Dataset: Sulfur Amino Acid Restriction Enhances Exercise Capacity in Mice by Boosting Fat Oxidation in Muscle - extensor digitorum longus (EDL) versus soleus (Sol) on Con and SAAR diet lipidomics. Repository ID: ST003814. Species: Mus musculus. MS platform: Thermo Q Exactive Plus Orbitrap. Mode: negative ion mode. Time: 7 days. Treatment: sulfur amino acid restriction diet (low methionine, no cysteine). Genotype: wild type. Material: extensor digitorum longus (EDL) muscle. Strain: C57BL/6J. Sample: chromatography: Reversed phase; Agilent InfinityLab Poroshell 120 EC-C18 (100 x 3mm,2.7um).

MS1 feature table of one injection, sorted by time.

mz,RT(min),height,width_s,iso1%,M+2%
341.109,5.57,5.5e5,59,-,-
425.159,5.57,2.5e5,16,-,-
390.186,5.57,1.6e5,18,-,-
250.015,5.57,1.4e5,16,-,-
299.866,5.59,3.2e5,18,-,-
269.838,5.59,2.5e5,20,-,-
271.835,5.59,2.3e5,24,-,-
203.799,5.59,2.0e5,45,-,-
200.805,5.59,2.0e5,51,-,-
263.994,5.59,1.6e5,17,-,-
292.025,5.62,1.0e6,24,11,-
539.271,5.62,6.3e5,51,-,-
256.822,5.62,4.0e5,38,-,-
465.235,5.64,7.2e5,38,26,-
247.098,5.64,1.6e5,42,-,-
405.214,5.66,1.3e5,37,-,-
501.211,5.69,4.6e5,38,-,-
483.245,5.69,2.5e5,30,-,-
540.275,5.69,1.8e5,39,-,-
387.167,5.69,1.5e5,37,-,-
613.308,5.71,3.2e5,49,-,-
397.128,5.73,1.4e5,11,-,-
245.139,5.76,1.6e5,38,-,-
236.971,5.78,1.3e5,30,-,-
478.238,5.80,3.2e5,53,-,-
409.208,5.83,2.3e5,30,-,-
477.199,5.83,1.2e5,14,-,-
379.153,5.85,1.4e5,45,-,-
479.214,5.90,5.1e5,38,-,-
681.369,5.90,1.5e5,22,-,-
783.403,5.90,1.2e5,27,-,-
427.174,5.92,6.4e5,32,-,-
454.193,5.92,1.5e5,25,-,-
435.260,5.92,1.4e5,37,-,-
769.387,5.92,1.2e5,17,-,-
403.018,5.97,4.8e5,11,-,-
405.015,5.97,4.6e5,11,-,-
691.295,5.97,4.4e5,18,34,-
287.129,5.97,3.0e5,17,-,-
480.217,5.97,1.1e5,18,-,-
